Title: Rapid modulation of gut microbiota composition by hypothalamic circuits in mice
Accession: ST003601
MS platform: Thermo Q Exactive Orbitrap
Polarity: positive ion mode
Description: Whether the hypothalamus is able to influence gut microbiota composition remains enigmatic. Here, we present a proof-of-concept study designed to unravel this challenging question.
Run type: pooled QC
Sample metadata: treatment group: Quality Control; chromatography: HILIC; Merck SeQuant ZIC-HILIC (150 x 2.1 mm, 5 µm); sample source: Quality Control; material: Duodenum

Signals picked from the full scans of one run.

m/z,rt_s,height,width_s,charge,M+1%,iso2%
178.159,232,1.4e5,13,-,-,-
402.198,232,5.5e4,13,-,-,-
534.357,232,4.8e4,10,-,-,-
412.357,232,4.0e4,16,-,-,-
129.331,232,3.6e4,26,-,-,-
83.047,232,2.5e4,33,-,-,-
200.237,236,1.2e6,13,-,-,-
430.404,236,4.8e5,16,-,-,-
83.058,236,4.6e5,62,-,-,-
258.206,236,5.3e4,16,-,-,-
326.207,236,4.6e4,26,-,-,-
183.076,236,4.5e4,13,-,-,-
196.108,236,2.8e4,19,-,-,-
82.053,239,8.8e4,20,-,-,-
80.033,239,2.7e4,26,-,-,-
496.272,242,2.7e5,26,1,28,-
514.283,242,2.5e5,23,1,22,-
83.080,242,1.8e5,36,-,-,-
182.154,242,1.3e5,13,-,-,-
545.293,242,9.3e4,16,-,-,-
580.243,242,7.3e4,23,-,-,-
196.133,242,6.6e4,65,-,-,-
503.315,242,5.7e4,23,-,-,-
562.319,242,5.6e4,13,-,-,-
403.164,242,5.1e4,16,-,-,-
164.143,242,4.8e4,32,-,-,-
420.331,242,3.5e4,55,-,-,-
195.113,242,2.4e4,13,-,-,-
172.108,242,2.2e4,16,-,-,-
122.000,242,2.2e4,13,-,-,-
175.126,245,2.8e5,13,-,-,-
155.154,248,2.1e5,16,-,-,-
498.288,248,1.3e5,42,1,30,-
601.319,248,5.1e4,16,-,-,-
788.543,248,3.8e4,13,-,-,-
390.300,248,3.2e4,55,-,-,-
192.102,248,2.3e4,33,-,-,-
301.205,248,2.1e4,26,-,-,-
104.071,252,5.6e5,29,-,-,-
222.185,252,4.1e5,26,1,13,-
212.118,252,2.6e5,13,1,16,-
534.309,252,2.3e5,16,1,32,-
226.123,252,2.3e5,13,1,20,-
134.060,252,1.1e5,13,-,-,-
71.060,252,4.8e4,212,-,-,-
661.318,252,4.5e4,23,-,-,-
478.262,252,3.2e4,33,-,-,-
136.076,252,3.0e4,65,-,-,-
312.191,255,6.3e5,16,1,17,-
180.138,255,4.0e5,16,-,-,-
139.050,255,1.8e5,10,-,-,-
496.326,255,1.5e5,16,-,-,-
326.109,255,1.4e5,13,-,-,-
261.108,255,1.3e5,13,-,-,-
375.187,255,1.2e5,13,-,-,-
229.118,255,1.1e5,13,-,-,-
104.053,255,1.0e5,13,-,-,-
387.187,255,8.2e4,13,-,-,-
168.065,255,7.7e4,59,-,-,-
215.139,255,7.3e4,39,-,-,-
247.129,255,7.1e4,13,-,-,-
196.112,255,6.0e4,13,-,-,-
719.541,255,3.6e4,23,-,-,-
144.138,255,3.4e4,16,-,-,-
228.159,255,3.4e4,39,-,-,-
73.084,255,3.2e4,192,-,-,-
196.126,255,3.0e4,140,-,-,-
156.102,255,2.8e4,29,-,-,-
200.164,255,2.6e4,29,-,-,-
61.029,255,2.3e4,20,-,-,-
149.071,255,2.0e4,13,-,-,-
190.159,258,8.4e5,16,-,-,-
155.107,258,1.9e5,20,-,-,-
165.127,258,1.6e5,16,-,-,-
173.132,258,1.5e5,13,-,-,-
792.575,258,1.3e5,20,1,54,-
186.221,258,1.3e5,29,-,-,-
513.299,258,1.1e5,23,-,-,-
219.098,258,8.9e4,13,-,-,-
513.353,258,7.6e4,16,-,-,-
132.077,258,6.4e4,13,-,-,-
149.076,258,4.8e4,29,-,-,-
184.108,258,4.3e4,16,-,-,-
114.062,258,4.2e4,65,-,-,-
211.108,258,3.2e4,104,-,-,-
210.112,258,3.0e4,33,-,-,-
202.130,258,2.5e4,45,-,-,-
192.077,258,2.3e4,26,-,-,-
102.091,262,7.4e5,42,-,-,-
60.045,262,4.3e5,23,-,-,-
194.117,262,3.0e5,23,-,-,-
764.543,262,2.1e5,19,1,49,-
67.025,262,1.1e5,16,-,-,-
781.379,262,9.4e4,13,-,-,-
794.588,262,6.1e4,29,-,-,-
244.129,262,5.9e4,13,-,-,-
386.362,262,5.4e4,16,-,-,-
110.054,262,4.8e4,202,-,-,-
105.953,262,4.8e4,91,-,-,-
161.107,262,3.3e4,26,-,-,-
355.340,262,3.1e4,29,-,-,-
188.201,265,8.8e5,13,-,-,-
104.071,265,5.7e5,29,-,-,-
269.101,265,5.5e5,16,-,-,-
79.029,265,5.2e5,85,-,-,-
766.559,265,4.8e5,19,1,41,-
138.042,265,4.2e5,16,-,-,-
98.060,265,3.5e5,219,-,-,-
67.042,265,3.1e5,36,-,-,-
268.089,265,2.8e5,13,-,-,-
166.072,265,2.0e5,13,-,-,-
141.113,265,2.0e5,39,-,-,-
312.130,265,1.2e5,13,-,-,-
82.053,265,9.2e4,16,-,-,-
573.357,265,7.8e4,13,-,-,-
178.123,265,6.6e4,117,-,-,-
129.138,265,6.4e4,13,-,-,-
373.208,265,5.6e4,26,-,-,-
180.088,265,4.8e4,42,-,-,-
425.337,265,4.5e4,42,-,-,-
283.175,265,4.1e4,140,-,-,-
214.180,265,4.1e4,19,-,-,-
131.081,265,4.1e4,81,-,-,-
86.071,265,3.7e4,127,-,-,-
208.133,265,3.5e4,55,-,-,-
172.133,265,2.7e4,29,-,-,-
404.142,268,9.7e5,13,1,18,-
108.068,268,6.1e5,114,1,8,-
72.081,268,6.1e5,104,-,-,-
240.195,268,4.1e5,16,-,-,-
208.169,268,1.5e5,13,-,-,-
121.040,268,1.2e5,16,-,-,-
119.034,268,1.0e5,16,-,-,-
254.211,268,1.0e5,16,-,-,-
361.171,268,5.9e4,42,-,-,-
162.128,268,5.6e4,13,-,-,-
197.092,268,4.1e4,19,-,-,-
228.134,268,3.6e4,26,-,-,-
154.086,268,3.5e4,62,-,-,-
342.300,268,3.1e4,39,-,-,-
242.149,268,3.0e4,52,-,-,-
195.149,268,2.8e4,36,-,-,-
77.091,268,2.8e4,176,-,-,-
123.092,268,2.7e4,78,-,-,-
169.133,268,2.7e4,95,-,-,-
71.013,268,2.6e4,29,-,-,-
137.088,271,6.2e5,13,-,-,-
137.038,271,4.5e5,16,-,-,-
137.001,271,2.5e5,16,-,-,-
444.383,271,2.0e5,23,1,29,-
885.570,271,1.5e5,16,1,43,-
137.058,271,1.4e5,26,-,-,-
182.103,271,1.1e5,19,-,-,-
160.062,271,7.5e4,13,-,-,-
272.160,271,5.9e4,19,-,-,-
222.149,271,5.0e4,134,-,-,-
290.134,271,4.8e4,36,-,-,-
143.118,271,4.0e4,33,-,-,-
73.076,271,3.9e4,153,-,-,-
112.087,271,3.7e4,219,-,-,-
182.092,271,3.5e4,46,-,-,-
97.040,271,3.4e4,104,-,-,-
131.120,271,3.4e4,160,-,-,-
159.028,275,1.1e6,19,-,-,-
178.072,275,9.5e5,13,-,-,-
102.091,275,7.4e5,13,-,-,-
274.081,275,4.7e5,13,-,-,-
250.104,275,4.6e5,19,1,13,-
175.002,275,4.1e5,13,-,-,-
60.081,275,4.1e5,124,-,-,-
154.072,275,3.4e5,19,-,-,-
650.322,275,3.2e5,19,1,36,-
105.042,275,3.0e5,52,-,-,-
79.990,275,2.5e5,46,-,-,-
110.035,275,2.0e5,13,-,-,-
66.034,275,1.7e5,88,-,-,-
119.035,275,1.7e5,13,-,-,-
636.342,275,1.2e5,19,1,39,-
295.066,275,1.2e5,13,-,-,-
198.098,275,9.2e4,19,-,-,-
414.336,275,9.1e4,13,-,-,-
136.038,275,8.9e4,16,-,-,-
184.133,275,7.7e4,19,-,-,-
200.054,275,7.4e4,13,-,-,-
268.140,275,7.3e4,19,-,-,-
266.175,275,5.5e4,13,-,-,-
224.114,275,5.4e4,19,-,-,-
86.023,275,5.2e4,218,-,-,-
209.138,275,4.9e4,95,-,-,-
238.144,275,4.1e4,46,-,-,-
135.079,275,3.5e4,46,-,-,-
106.068,275,3.5e4,114,-,-,-
652.337,278,8.1e5,19,1,36,9
178.134,278,6.7e5,13,-,-,-
137.054,278,2.5e5,19,-,-,-
174.149,278,1.9e5,13,-,-,-
137.035,278,1.2e5,19,-,-,-
142.123,278,9.4e4,52,-,-,-
174.103,278,8.6e4,23,-,-,-
788.374,278,7.5e4,13,-,-,-
442.367,278,4.5e4,19,-,-,-
114.128,278,3.3e4,242,-,-,-
344.316,281,5.2e5,13,1,15,-
272.100,281,3.7e5,13,-,-,-
104.107,281,2.7e5,117,-,-,-
82.053,281,8.6e4,46,-,-,-
387.223,281,6.5e4,16,-,-,-
89.043,281,3.9e4,104,-,-,-
196.170,284,5.2e5,23,-,-,-
316.211,284,1.5e5,23,-,-,-
430.368,284,1.1e5,16,-,-,-
331.095,284,6.7e4,26,-,-,-
236.201,284,5.9e4,29,-,-,-
190.134,284,5.8e4,29,-,-,-
518.333,284,3.9e4,13,-,-,-
428.352,284,3.0e4,16,-,-,-
150.128,288,4.2e5,13,-,-,-
267.097,288,6.0e4,13,-,-,-
124.087,288,4.9e4,193,-,-,-
173.107,288,4.7e4,23,-,-,-
127.050,288,3.1e4,78,-,-,-
185.128,288,3.1e4,13,-,-,-
98.071,288,2.4e4,26,-,-,-
719.540,288,2.3e4,29,-,-,-
156.077,288,2.2e4,26,-,-,-
130.050,291,1.0e6,16,-,-,-
182.154,291,6.5e5,23,1,10,-
172.060,291,3.0e5,16,-,-,-
446.399,291,2.4e5,13,-,-,-
211.069,291,2.0e5,16,-,-,-
115.123,291,1.7e5,16,-,-,-
84.044,291,1.5e5,239,-,-,-
171.076,291,1.3e5,20,-,-,-
183.092,291,1.3e5,16,-,-,-
340.125,291,1.1e5,13,-,-,-
258.206,291,8.9e4,16,-,-,-
663.334,291,7.2e4,46,-,-,-
386.362,291,7.0e4,16,-,-,-
334.161,291,6.1e4,16,-,-,-
589.351,291,6.0e4,13,-,-,-
538.280,291,5.5e4,46,-,-,-
95.063,291,5.3e4,101,-,-,-
114.070,291,4.9e4,29,-,-,-
81.026,291,4.8e4,65,-,-,-
151.046,291,4.1e4,33,-,-,-
134.071,291,3.8e4,26,-,-,-
371.228,291,3.7e4,13,-,-,-
153.053,291,3.4e4,16,-,-,-
332.145,291,3.2e4,16,-,-,-
105.070,291,3.1e4,33,-,-,-
122.027,291,3.0e4,33,-,-,-
115.075,291,2.9e4,39,-,-,-
96.044,291,2.9e4,29,-,-,-
170.096,291,2.9e4,144,-,-,-
526.264,291,2.7e4,16,-,-,-
202.130,291,2.5e4,16,-,-,-
217.118,291,2.2e4,23,-,-,-
220.100,294,7.6e5,20,1,10,-
224.107,294,4.0e5,23,1,9,6
247.129,294,2.2e5,16,-,-,-
229.118,294,1.7e5,16,-,-,-
166.065,294,1.6e5,23,-,-,-
168.138,294,1.1e5,16,-,-,-
151.123,294,5.0e4,13,-,-,-
740.521,294,4.9e4,20,-,-,-
189.080,294,3.5e4,75,-,-,-
160.133,297,9.9e5,13,-,-,-
210.091,297,6.8e5,26,1,6,-
514.283,297,2.0e5,26,1,34,-
218.211,297,1.0e5,13,-,-,-
132.077,297,6.9e4,23,-,-,-
131.016,297,4.3e4,43,-,-,-
114.062,297,4.3e4,52,-,-,-
232.118,297,3.9e4,13,-,-,-
356.315,297,3.8e4,13,-,-,-
132.011,297,3.1e4,33,-,-,-
162.112,297,2.8e4,43,-,-,-
327.201,297,2.6e4,33,-,-,-
188.074,297,2.6e4,26,-,-,-
256.263,297,2.5e4,23,-,-,-
192.102,297,2.4e4,16,-,-,-
104.071,301,5.8e5,30,-,-,-
358.331,301,5.0e5,23,1,23,-
310.165,301,3.5e5,16,-,-,-
259.201,301,6.8e4,20,-,-,-
245.076,304,3.1e5,16,-,-,-
180.102,304,2.9e5,16,-,-,-
113.034,304,2.1e5,16,-,-,-
240.196,304,1.7e5,23,-,-,-
136.112,304,1.5e5,43,-,-,-
293.113,304,1.2e5,13,-,-,-
208.064,304,7.6e4,23,-,-,-
158.154,304,7.5e4,23,-,-,-
140.107,304,6.6e4,65,-,-,-
541.196,304,6.5e4,16,-,-,-
333.217,304,6.5e4,16,-,-,-
291.101,304,3.5e4,20,-,-,-
126.128,304,3.2e4,43,-,-,-
199.108,304,2.7e4,78,-,-,-
95.035,304,2.2e4,26,-,-,-
200.103,304,2.0e4,23,-,-,-
156.138,307,4.1e5,23,1,11,-
777.395,307,2.4e5,16,1,39,-
174.185,307,1.5e5,13,-,-,-
794.421,307,7.1e4,13,-,-,-
110.035,307,6.3e4,10,-,-,-
275.123,307,4.6e4,13,-,-,-
225.123,307,3.3e4,30,-,-,-
172.133,307,3.3e4,30,-,-,-
433.283,307,3.3e4,75,-,-,-
210.112,307,2.4e4,85,-,-,-
109.076,307,2.2e4,39,-,-,-
214.180,311,7.8e5,13,-,-,-
456.405,311,4.9e5,16,1,30,-
685.358,311,4.8e5,13,1,40,13
166.123,311,4.5e5,16,-,-,-
194.067,311,3.7e5,13,-,-,-
668.331,311,1.9e5,16,1,35,-
205.097,311,1.3e5,13,-,-,-
472.342,311,1.3e5,10,-,-,-
139.061,311,1.2e5,13,-,-,-
154.038,311,1.1e5,13,-,-,-
257.113,311,8.8e4,13,-,-,-
194.154,311,6.0e4,13,-,-,-
251.185,311,4.1e4,182,-,-,-
105.045,311,2.8e4,75,-,-,-
182.092,311,2.0e4,20,-,-,-
138.091,314,6.2e5,20,1,9,-
342.263,314,3.5e5,13,-,-,-
446.326,314,3.0e5,13,-,-,-
442.388,314,2.3e5,16,1,26,-
316.211,314,1.6e5,13,-,-,-
176.118,314,1.2e5,13,-,-,-
243.170,314,8.8e4,13,-,-,-
95.057,314,5.0e4,111,-,-,-
223.144,314,4.3e4,26,-,-,-
208.170,314,4.2e4,23,-,-,-
519.113,314,3.5e4,13,-,-,-
171.113,314,3.5e4,42,-,-,-
161.107,314,3.4e4,59,-,-,-
80.033,314,2.5e4,49,-,-,-
177.077,314,2.5e4,39,-,-,-
123.055,317,7.0e5,13,-,-,-
108.068,317,5.7e5,59,-,-,-
450.358,317,4.0e5,16,1,28,-
286.310,317,2.9e5,13,-,-,-
185.107,317,2.7e5,13,-,-,-
190.107,317,2.4e5,13,-,-,-
414.321,317,2.2e5,13,-,-,-
144.138,317,1.1e5,26,-,-,-
264.126,317,8.9e4,20,-,-,-
440.373,317,8.7e4,16,-,-,-
278.142,317,6.5e4,20,-,-,-
164.107,317,5.1e4,39,-,-,-
175.071,317,4.9e4,13,-,-,-
151.087,317,3.5e4,144,-,-,-
99.063,317,2.8e4,33,-,-,-
212.103,317,2.2e4,39,-,-,-
124.112,320,8.3e5,10,1,16,-
102.091,320,7.8e5,59,-,-,-
84.057,320,6.7e5,16,-,-,-
83.080,320,2.7e5,26,-,-,-
412.341,320,1.9e5,16,-,-,-
210.123,320,1.1e5,13,-,-,-
85.026,320,7.0e4,20,-,-,-
192.138,320,4.7e4,36,-,-,-
345.231,320,4.1e4,118,-,-,-
117.066,320,3.9e4,49,-,-,-
424.304,320,3.8e4,16,-,-,-
131.081,320,3.6e4,75,-,-,-
284.294,320,3.6e4,29,-,-,-
118.123,320,2.2e4,55,-,-,-
196.169,324,6.3e5,16,1,12,-
414.357,324,6.0e5,16,1,26,-
85.028,324,1.4e5,19,-,-,-
83.043,324,6.6e4,26,-,-,-
106.084,324,6.5e4,13,-,-,-
137.107,324,4.4e4,49,-,-,-
85.025,324,4.1e4,29,-,-,-
149.107,324,2.9e4,20,-,-,-
240.144,324,2.5e4,42,-,-,-
422.326,327,1.1e6,19,1,24,-
410.290,327,1.0e5,16,-,-,-
420.310,327,8.1e4,19,-,-,-
156.059,327,7.0e4,16,-,-,-
384.311,327,6.1e4,23,-,-,-
100.084,327,5.8e4,13,-,-,-
128.143,327,5.3e4,39,-,-,-
200.128,327,2.7e4,19,-,-,-
200.164,330,9.8e5,16,1,12,-
394.295,330,6.5e5,23,1,24,-
240.196,330,4.4e5,13,-,-,-
180.102,330,4.1e5,13,-,-,-
60.081,330,3.0e5,72,-,-,-
533.367,330,1.7e5,33,1,25,-
146.154,330,1.5e5,16,-,-,-
533.358,330,1.3e5,33,1,29,-
400.364,330,1.1e5,13,-,-,-
224.128,330,7.8e4,13,-,-,-
92.002,330,7.2e4,36,-,-,-
